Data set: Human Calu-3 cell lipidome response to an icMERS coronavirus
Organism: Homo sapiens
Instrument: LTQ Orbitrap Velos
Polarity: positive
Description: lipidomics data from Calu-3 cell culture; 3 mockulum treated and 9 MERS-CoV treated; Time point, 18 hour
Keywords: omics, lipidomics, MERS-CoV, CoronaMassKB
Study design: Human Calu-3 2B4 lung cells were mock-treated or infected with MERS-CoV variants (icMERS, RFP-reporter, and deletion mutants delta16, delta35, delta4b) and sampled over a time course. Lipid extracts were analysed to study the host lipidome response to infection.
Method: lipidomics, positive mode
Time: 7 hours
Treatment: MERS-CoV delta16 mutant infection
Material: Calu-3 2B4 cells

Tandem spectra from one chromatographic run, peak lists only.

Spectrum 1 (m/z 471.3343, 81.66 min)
193.1478 0.13
217.0023 0.14
251.1516 0.12
252.9475 0.08
270.2368 0.23
283.1663 0.19
289.1608 0.10
309.2212 0.11
313.3001 0.09
315.3094 0.09
327.1886 0.25
329.2132 0.09
330.2614 0.30
337.2230 0.10
357.3279 0.10
365.2464 0.10
367.3014 0.15
368.8073 0.13
383.1755 0.17
386.0990 0.18
387.0782 0.13
389.2062 0.23
391.4236 0.09
397.3533 0.09
411.3018 0.44
413.2371 0.30
429.2675 0.12
430.0000 0.08
435.4545 0.16
436.4158 0.11
441.7506 0.11
444.2070 0.11
453.3090 1.00
454.3741 0.43
462.0504 0.09
463.0982 0.14

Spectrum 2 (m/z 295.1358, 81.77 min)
109.1008 0.27
137.0956 0.33
137.9997 0.30
142.0898 0.19
178.9729 0.41
179.0265 1.00
180.9160 0.32
193.1208 0.16
207.0991 0.34
232.2514 0.20
235.1304 0.27
237.0578 0.35
277.1384 0.36
277.2107 0.42

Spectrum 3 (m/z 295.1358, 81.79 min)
121.1225 0.05
122.9929 0.07
137.0840 0.05
141.0487 0.03
149.0368 0.02
150.9325 0.03
157.1296 0.03
159.1310 0.04
161.1183 0.03
163.0866 0.02
167.0107 0.06
169.0386 0.02
178.0691 0.02
179.0796 0.09
181.0907 0.04
193.1606 0.04
209.1445 0.04
210.1780 0.02
221.1220 0.05
225.1702 0.02
225.9192 0.02
231.2275 0.06
235.1469 0.13
237.1128 0.24
238.1158 0.03
239.2168 0.05
241.1175 0.04
249.2126 0.09
253.2653 0.06
259.1888 0.11
263.1292 0.03
267.2625 0.04
277.2252 1.00
278.3140 0.16

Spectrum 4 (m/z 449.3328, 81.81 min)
99.1383 0.17
100.1000 0.04
141.0410 0.44
142.0809 0.32
143.1359 0.05
179.1861 0.06
224.2642 0.03
261.2362 0.03
267.1769 0.05
287.0330 0.03
289.1369 0.14
290.2227 0.28
291.2075 0.20
303.2074 0.05
307.3662 0.07
308.3554 0.09
309.1894 0.22
335.2571 0.08
349.3385 0.08
359.4059 0.04
361.4032 0.04
363.7659 0.06
365.3018 0.04
367.2241 0.08
377.3723 0.09
388.7545 0.05
389.4065 0.29
391.3140 0.13
405.4499 0.05
413.3889 0.08
421.5107 0.04
431.4214 1.00
432.3816 0.10
433.1669 0.05
440.2351 0.11
440.8626 0.05

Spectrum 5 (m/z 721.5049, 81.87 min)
184.0150 0.24
213.1324 0.09
289.2512 0.06
324.3107 0.14
355.1277 0.07
357.1469 0.08
394.3511 0.06
419.3765 0.07
455.1883 0.06
477.4904 0.09
485.5269 0.14
503.4744 0.10
505.4174 0.15
509.8666 0.06
522.8549 0.09
531.5118 0.11
547.5877 0.08
565.5929 0.09
574.7741 0.11
576.9106 0.21
584.3969 0.07
589.4300 0.09
636.3734 0.16
637.3198 0.22
647.7199 0.20
661.5080 0.53
663.6637 0.19
673.7787 0.07
675.8561 0.13
677.6907 0.10
678.8590 0.06
685.6552 0.19
686.7736 0.07
693.8294 0.06
702.8478 0.37
703.7976 1.00

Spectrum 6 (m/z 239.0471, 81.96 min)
116.9677 0.43
117.9711 0.14
120.9738 0.02
124.1122 0.04
133.0867 0.03
138.0001 0.50
138.1274 0.02
138.9841 0.03
139.1115 0.02
156.0111 0.04
162.0002 0.24
164.1433 0.03
179.0266 0.89
180.0114 0.04
180.9948 0.33
181.0847 0.04
182.1535 0.20
195.0358 0.12
196.0393 0.52
196.1691 0.03
197.0407 1.00
221.2015 0.07
222.1853 0.08

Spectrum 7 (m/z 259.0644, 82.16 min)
85.0647 0.08
109.0514 0.07
111.0400 0.25
113.0572 0.05
151.1839 0.05
155.0332 0.07
157.0836 0.19
163.2100 0.17
171.0536 0.58
177.0115 0.59
185.1050 0.33
198.9289 0.08
201.1577 0.48
213.0242 0.11
215.1958 0.08
217.0492 1.00
223.1695 0.06
231.2557 0.18
241.1172 0.50
242.1220 0.40

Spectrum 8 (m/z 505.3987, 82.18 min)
133.0238 0.05
139.0417 0.04
152.0036 0.04
205.1052 0.10
209.2268 0.10
279.2808 0.04
281.1062 0.04
283.3070 0.16
291.3106 0.05
317.2016 0.05
323.3897 0.07
327.1745 0.08
337.4143 0.05
341.1798 0.09
349.0972 0.07
375.4344 0.04
379.3988 0.06
386.3549 0.08
401.3608 0.05
417.4776 0.07
422.9909 0.16
428.2802 0.12
429.0924 0.05
430.4463 0.04
431.4862 0.04
445.2887 0.57
447.3134 0.16
451.3168 0.04
454.7783 0.07
455.5511 0.06
461.3899 0.09
467.4296 0.06
469.4759 0.13
487.4336 1.00
488.4772 0.24
497.2000 0.40

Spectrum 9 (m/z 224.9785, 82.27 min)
95.0893 0.02
107.9930 0.02
109.0974 0.08
111.0272 0.05
111.9300 0.03
124.1215 0.03
125.1168 0.03
127.0945 0.02
137.0934 0.10
143.0338 0.06
147.1776 0.03
150.8183 0.16
165.1901 0.12
166.1831 0.07
167.2168 0.02
169.1643 0.03
179.1869 0.20
182.1228 0.14
183.1302 0.14
184.0075 0.13
189.1959 0.15
207.1968 1.00
208.1507 0.18

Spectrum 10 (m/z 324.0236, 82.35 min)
108.9872 0.03
123.9827 0.03
175.0554 0.03
177.8940 0.05
179.0555 0.04
180.0529 0.04
181.1430 0.05
188.1087 0.04
190.2415 0.05
193.0695 0.03
208.0196 0.05
222.2577 0.04
225.0815 0.06
235.0505 0.07
236.2723 0.05
238.1791 0.03
239.0085 0.22
242.2729 0.04
246.1380 0.08
249.2482 0.04
252.1415 0.04
253.1429 0.07
254.1742 0.06
261.2751 0.07
264.0071 0.48
265.1208 0.19
266.1379 0.12
268.2500 0.10
278.2420 0.15
279.2782 0.06
282.1997 0.07
283.1152 0.03
289.3049 0.06
305.2636 0.17
306.2701 1.00
307.3168 0.26

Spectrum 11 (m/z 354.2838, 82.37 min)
103.0222 1.00
175.0575 0.53
211.1716 0.02
265.1158 0.02
267.1157 0.03
270.2722 0.03
280.2515 0.04
294.0722 0.05
295.0760 0.03
319.2227 0.04
336.3141 0.27
337.2621 0.28

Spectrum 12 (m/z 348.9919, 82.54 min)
81.0560 0.04
89.0460 0.09
96.0821 0.02
107.8664 0.08
109.0360 0.03
149.1002 0.03
167.1853 0.03
179.2184 0.06
211.1119 0.04
219.1097 0.04
233.0475 0.04
237.1944 0.04
247.2284 0.18
249.2207 0.05
251.2229 0.05
263.2241 0.03
265.3178 0.04
277.2865 0.08
280.3168 0.06
287.3473 0.34
289.2398 0.23
290.0884 0.07
292.3642 0.11
299.3686 0.04
303.2815 0.18
304.1374 0.09
305.2172 0.09
306.3122 0.03
307.1120 0.06
308.0214 0.03
313.1460 0.15
314.2765 0.09
317.3198 0.08
330.3612 0.24
331.3446 1.00
332.2101 0.24

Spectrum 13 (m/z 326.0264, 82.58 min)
95.0271 0.07
111.9964 0.03
114.0216 0.05
125.0381 0.03
133.9628 0.05
168.1603 0.07
177.2264 0.05
181.0772 0.03
183.2232 0.04
193.1923 0.03
194.2110 0.08
195.1060 0.03
196.0555 0.05
199.2114 0.07
207.1588 0.03
213.2142 0.03
227.1756 0.05
228.1144 0.03
234.2566 0.04
238.1052 0.06
240.2558 0.04
241.0495 0.04
246.1605 0.05
252.2854 0.04
253.0522 0.02
266.1904 0.68
267.1649 0.29
268.2075 0.18
273.1806 0.05
283.2030 0.04
290.2963 0.13
291.2479 0.07
294.3127 0.10
298.9938 0.05
308.3602 1.00
309.2820 0.31

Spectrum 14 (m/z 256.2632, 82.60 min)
111.0287 0.07
112.0737 0.04
115.1578 0.06
129.1596 0.05
137.1379 0.07
137.9978 0.08
149.1913 0.07
170.1566 0.03
178.1321 0.08
179.2211 0.04
181.1349 0.06
182.2005 0.09
185.1723 0.10
187.9970 0.07
194.1508 0.03
196.2011 0.61
197.2003 0.10
214.1946 0.39
220.2189 0.03
237.9857 1.00
239.1104 0.84
240.1671 0.07

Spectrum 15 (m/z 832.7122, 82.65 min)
183.9488 1.00
355.1154 0.08
356.2280 0.03
385.2954 0.02
535.5229 0.03
561.7070 0.09
575.6744 0.03
594.7709 0.03
605.3220 0.02
627.8135 0.02
632.6948 0.02
649.6335 0.05
686.8312 0.04
691.7490 0.03
747.5897 0.06
770.4541 0.02
772.5705 0.03
773.5533 0.09
774.7009 0.07
814.7502 0.13
815.8421 0.05

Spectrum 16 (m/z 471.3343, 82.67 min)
123.1509 0.05
169.0421 0.06
181.0157 0.06
197.1015 0.05
203.1761 0.05
221.2243 0.06
237.1579 0.06
267.2043 0.06
269.2260 0.13
270.2935 0.15
283.1952 0.08
289.0149 0.08
297.1837 0.05
325.3226 0.07
329.2683 0.19
330.3454 0.20
331.2548 0.07
359.1622 0.05
369.2770 0.07
371.1786 0.07
383.2792 0.20
386.2030 0.26
390.2061 0.05
397.3892 0.15
401.3386 0.07
411.2936 0.55
412.3410 0.12
413.2877 0.26
427.2699 0.11
436.3533 0.05
452.4962 0.07
453.4147 1.00
454.4909 0.21
455.3083 0.06
456.2383 0.10
462.8014 0.21

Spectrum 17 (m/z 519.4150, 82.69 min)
150.9088 0.06
207.1931 0.05
221.1799 0.07
235.2583 0.05
239.1883 0.06
259.0492 0.05
275.2255 0.04
303.2146 0.05
327.2950 0.05
367.4434 0.06
375.3597 0.05
387.2592 0.07
403.4304 0.05
413.2206 0.04
414.2019 0.08
417.4490 0.05
429.3682 0.07
431.3137 0.09
435.1485 0.09
437.2235 0.06
445.4243 0.19
451.3629 0.05
455.5175 0.05
457.3571 0.07
459.3723 0.42
461.3856 0.04
475.4923 0.04
476.7833 0.06
477.3938 0.05
484.5239 0.06
500.5206 0.05
501.4756 1.00
502.4987 0.13
503.8020 0.07
510.3427 0.07
511.2556 0.11

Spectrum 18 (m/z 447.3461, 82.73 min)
85.0185 0.22
99.0258 0.20
141.0086 0.77
148.9527 0.06
289.0476 1.00
307.1646 0.36
429.3665 0.05
431.0982 0.04

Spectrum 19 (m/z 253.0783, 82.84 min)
97.0974 0.04
111.1391 0.02
113.1298 0.04
115.0533 0.04
123.0467 0.05
125.0732 0.07
132.9335 0.02
137.1034 0.04
138.1374 0.06
139.0370 0.06
151.1325 0.11
162.1587 0.06
168.9705 0.11
176.9971 0.03
192.9873 1.00
195.1500 0.15
196.2193 0.07
211.0277 0.81
224.2651 0.02
235.1906 0.83
236.2401 0.19

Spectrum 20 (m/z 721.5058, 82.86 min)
114.0616 0.05
124.0899 0.06
164.9324 0.05
184.0732 1.00
269.9586 0.05
276.3379 0.05
366.9010 0.05
395.1415 0.05
429.4611 0.06
454.2868 0.06
557.8977 0.05
557.9213 0.05
560.1356 0.06
578.1626 0.05
613.1376 0.05
634.9563 0.06
666.3618 0.06

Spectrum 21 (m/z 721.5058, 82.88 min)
184.0034 0.74
367.2069 0.09
409.4191 0.13
443.3747 0.19
449.3782 0.10
465.2289 0.30
479.4541 0.11
505.5244 0.13
519.4291 0.11
521.3630 0.11
527.2327 0.15
551.2548 0.13
575.7909 0.12
580.6956 0.38
589.6149 0.09
597.8401 0.09
605.1093 0.10
627.6321 0.12
632.7618 0.09
633.4816 0.17
634.8775 0.10
636.4340 0.29
637.4211 0.30
647.6018 0.21
660.9435 0.26
661.5602 0.30
662.6065 0.10
663.8196 0.11
665.5292 0.16
668.4712 0.12
675.8312 0.15
679.3618 0.24
685.4920 0.22
703.0081 0.34
703.6997 1.00
704.7864 0.34

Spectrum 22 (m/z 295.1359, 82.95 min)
83.0933 0.03
97.1281 0.06
109.1134 0.03
123.0215 0.06
135.1719 0.02
137.0429 0.05
149.0643 0.06
153.0605 0.07
159.1217 0.07
169.1203 0.02
175.0477 0.03
177.1118 0.06
179.1777 0.07
181.1280 0.03
183.0825 0.03
189.9052 0.03
193.1365 0.04
207.0021 0.04
211.1204 0.03
217.1498 0.05
221.1083 0.13
222.0582 0.03
223.1265 0.04
231.1585 0.02
235.0893 0.31
237.1171 0.15
249.2273 0.13
253.0423 0.07
254.1169 0.02
259.2399 0.08
264.0574 0.04
277.1669 1.00
278.2331 0.10

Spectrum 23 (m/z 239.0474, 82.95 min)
98.0963 0.03
116.9677 0.72
117.9711 0.31
118.9736 0.02
120.9739 0.02
124.1118 0.04
125.0962 0.02
138.0001 0.89
138.1275 0.02
138.9845 0.07
139.1117 0.04
152.8902 0.05
156.0106 0.07
162.0002 0.36
163.9678 0.03
164.1430 0.04
165.1287 0.03
179.0266 0.63
179.1173 0.03
180.0109 0.09
180.9947 0.43
182.1537 0.30
195.0361 0.09
196.0392 0.48
196.1695 0.06
197.0405 1.00
221.1131 0.03
221.2016 0.09
222.1846 0.12

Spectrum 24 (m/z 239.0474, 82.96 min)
88.9461 0.03
99.1162 0.04
111.1250 0.07
123.0664 0.05
133.0795 0.20
135.1444 0.02
137.1563 0.03
138.1650 0.04
151.1432 0.06
152.0638 0.03
157.0891 0.02
161.2116 0.02
164.0871 0.02
165.0583 0.02
177.0270 0.12
178.1832 0.04
179.0289 0.87
179.8154 0.06
181.0931 0.09
182.1916 0.14
193.0502 0.10
195.1180 0.09
196.0804 0.19
197.0280 0.48
203.2177 0.10
204.1181 0.03
211.1687 0.07
221.2462 1.00
222.1823 0.12

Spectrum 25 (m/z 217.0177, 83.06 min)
59.0765 0.18
95.1306 0.09
96.9223 0.04
128.8363 0.11
135.0227 0.08
144.0615 0.03
153.1675 0.14
155.0909 0.24
157.0006 1.00
158.1703 0.07
159.0292 0.03
173.1847 0.25
174.1015 0.15
175.1694 0.08
181.0713 0.13
199.1053 0.48

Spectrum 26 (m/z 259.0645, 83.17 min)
81.0539 0.03
93.0182 0.12
104.9660 0.03
137.1471 0.12
157.0441 0.20
159.0349 0.13
161.1108 0.04
177.0584 0.29
185.0193 0.06
187.1150 0.14
199.0972 0.19
199.9618 0.04
201.1904 0.04
201.9671 0.12
203.1305 0.09
213.1974 0.25
216.1656 0.11
217.1009 1.00
223.2418 0.15
241.1458 0.85
242.1355 0.70

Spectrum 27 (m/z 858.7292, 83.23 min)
183.9606 1.00
184.7879 0.04
507.4586 0.02
545.5354 0.02
561.5618 0.03
573.4253 0.03
574.4026 0.02
594.5906 0.05
601.4017 0.03
602.2584 0.05
622.9151 0.03
671.6870 0.04
675.7051 0.05
773.3572 0.03
798.7274 0.09
799.9006 0.06
800.8884 0.05
812.7854 0.03
813.8790 0.04
840.2324 0.04
840.9358 0.08
841.8057 0.05
852.6772 0.06

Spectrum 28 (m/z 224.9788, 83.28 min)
81.0963 0.03
85.1011 0.03
95.0504 0.04
97.0492 0.09
99.0806 0.04
108.0437 0.03
109.0446 0.02
123.0443 0.04
125.1202 0.03
126.1670 0.06
137.0541 0.09
149.0213 0.06
153.1462 0.09
164.1158 0.06
165.0751 0.12
167.1348 0.03
177.2224 0.05
179.1289 0.17
183.0477 0.37
184.0382 0.09
189.1764 0.12
197.1973 0.07
207.1100 1.00
208.1976 0.14

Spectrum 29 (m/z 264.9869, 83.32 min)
95.0853 0.03
97.1009 0.04
109.1007 0.03
123.1168 0.02
135.1167 0.03
149.1323 0.02
221.9925 0.07
222.9767 1.00
223.9780 0.73
224.9787 0.24
247.2418 0.09
264.9866 0.78

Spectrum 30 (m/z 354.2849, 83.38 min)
102.9766 1.00
163.1132 0.02
175.0175 0.49
270.0620 0.02
272.1523 0.03
295.1841 0.04
308.2011 0.02
310.3204 0.02
326.4055 0.02
336.2870 0.18
337.2579 0.29

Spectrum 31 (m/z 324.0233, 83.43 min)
95.0379 0.05
96.9910 0.03
121.0894 0.05
123.0521 0.04
124.0641 0.08
151.1189 0.07
165.0309 0.03
167.1108 0.04
176.1330 0.10
178.9893 0.03
183.1268 0.09
196.1577 0.03
197.1262 0.10
219.1338 0.06
222.9336 0.04
234.2343 0.07
239.1545 0.21
240.1310 0.03
243.2154 0.20
249.2557 0.16
251.3072 0.11
261.1518 0.08
262.1831 0.18
264.2273 0.65
265.1779 0.15
266.1265 0.07
267.0837 0.04
268.3002 0.03
283.0943 0.03
287.1418 0.05
288.3195 0.10
296.2982 0.31
305.2968 0.38
306.2275 1.00
307.3056 0.76
314.9019 0.06

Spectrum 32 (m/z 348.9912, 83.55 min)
89.1133 0.04
125.1479 0.04
134.0941 0.10
138.0315 0.03
167.0481 0.08
177.0376 0.06
179.0384 0.06
194.0204 0.04
195.1126 0.07
205.1306 0.04
211.1495 0.05
227.0265 0.10
233.1857 0.04
235.1083 0.06
243.2392 0.07
247.0708 0.11
259.0917 0.04
260.9870 0.15
263.9844 0.11
266.9538 0.22
271.1567 0.17
287.2732 0.12
289.1435 0.08
290.2653 0.04
291.1773 0.13
299.2665 0.03
301.2626 0.06
303.2522 0.32
305.1530 0.16
307.2175 0.13
307.8635 0.06
313.3347 0.16
321.3966 0.09
326.1465 0.06
331.2967 1.00
340.2562 0.19

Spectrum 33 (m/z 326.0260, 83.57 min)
222.9946 0.03
223.9784 0.03
224.9789 0.31
266.0053 0.42
266.9893 1.00

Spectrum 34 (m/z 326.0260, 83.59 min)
123.1083 0.03
178.2293 0.06
179.2291 0.04
180.0207 0.04
181.0863 0.05
182.1334 0.04
183.0553 0.06
189.9922 0.08
194.1125 0.07
210.2161 0.05
211.1550 0.03
225.0864 0.06
238.1576 0.03
241.0255 0.04
243.0173 0.04
244.2292 0.06
249.3153 0.06
251.0581 0.11
252.1642 0.05
255.0815 0.04
266.0942 0.63
267.0880 0.21
268.0976 0.08
269.1713 0.05
272.3034 0.07
281.1694 0.05
285.1609 0.04
289.3065 0.13
290.1776 0.12
291.3415 0.04
298.2894 0.04
307.2494 0.09
308.2307 1.00
309.1415 0.25
317.3003 0.08
318.2404 0.04

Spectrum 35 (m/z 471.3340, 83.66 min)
209.0184 0.07
219.0176 0.06
239.1413 0.12
267.3063 0.08
270.2508 0.27
271.3370 0.32
281.0715 0.10
283.0917 0.06
290.0204 0.08
297.2649 0.10
309.1518 0.08
329.2375 0.19
330.1504 0.12
331.2408 0.11
341.2711 0.14
354.4250 0.11
357.1958 0.08
361.3015 0.08
365.3487 0.10
383.3441 0.41
386.2831 0.24
387.2191 0.11
389.1516 0.10
395.2656 0.14
397.3479 0.24
411.2797 0.44
412.3526 0.15
413.2953 0.33
414.2108 0.06
435.4191 0.09
436.3482 0.09
449.7932 0.07
453.3463 1.00
454.4040 0.39
461.1966 0.08
462.3486 0.07

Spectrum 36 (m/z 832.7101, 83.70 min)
183.9622 1.00
184.9746 0.03
301.3554 0.02
319.1984 0.02
341.1908 0.03
355.0840 0.08
359.2450 0.02
378.3623 0.02
504.1538 0.03
520.5137 0.04
533.6008 0.06
561.6863 0.05
575.3783 0.04
576.5783 0.03
594.3791 0.04
622.8091 0.02
691.8737 0.03
747.6024 0.07
760.1575 0.05
770.8461 0.05
772.7214 0.06
773.5303 0.18
774.3289 0.02
789.6604 0.04
797.8358 0.04
801.2211 0.02
814.7597 0.13
815.6796 0.06
816.5884 0.02
823.3946 0.03

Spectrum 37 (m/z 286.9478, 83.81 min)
98.8542 0.03
104.9919 1.00
160.9772 0.03
177.0674 0.51
205.0442 0.05
251.0063 0.03

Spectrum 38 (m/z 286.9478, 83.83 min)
101.0472 0.18
105.0436 0.63
123.0385 0.05
143.0797 0.06
149.0301 0.04
152.1330 0.02
155.0944 0.07
161.1609 0.08
167.0788 0.05
177.1267 0.09
181.1542 0.24
184.1022 0.03
187.0657 0.17
199.1082 0.09
203.1876 0.18
205.0014 0.14
211.2459 0.09
214.0126 0.06
223.1948 0.04
227.1176 0.30
228.0949 0.09
228.9520 0.23
230.9679 0.07
240.2664 0.05
241.2184 0.30
245.2144 0.08
246.1683 0.03
249.1837 0.10
251.2072 0.20
252.0561 0.05
255.3186 0.04
269.2740 1.00
270.1628 0.34

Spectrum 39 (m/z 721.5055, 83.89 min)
184.0096 0.71
185.0209 0.09
283.2675 0.14
336.2647 0.12
431.5020 0.11
436.4854 0.09
437.3874 0.23
463.3099 0.14
465.3990 0.09
507.2556 0.09
533.4674 0.24
534.4638 0.10
539.4706 0.12
547.4674 0.09
559.5231 0.10
573.5741 0.09
597.5339 0.10
606.5672 0.12
622.5915 0.10
623.5848 0.11
635.4409 0.11
636.6240 0.16
637.3409 0.16
644.6376 0.17
646.6302 0.17
661.6761 0.84
663.4735 0.72
667.4468 0.14
676.5286 0.20
677.6417 0.16
686.0160 0.15
697.1408 0.10
703.0997 0.24
703.7473 1.00
704.6852 0.27
710.1925 0.17

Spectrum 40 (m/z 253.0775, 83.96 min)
85.0001 0.03
113.1317 0.03
123.0485 0.03
125.1409 0.03
134.8485 0.02
137.0947 0.09
147.0383 0.03
149.1135 0.03
151.1906 0.08
155.0816 0.05
169.0343 0.07
175.1454 0.04
176.9862 0.03
179.2103 0.06
181.1318 0.03
183.1148 0.03
189.0726 0.05
192.9681 0.78
195.1127 0.17
196.1749 0.21
207.1105 0.07
210.0708 0.04
210.9922 1.00
217.1797 0.16
223.2425 0.03
225.2325 0.05
235.1324 0.73
236.1957 0.09
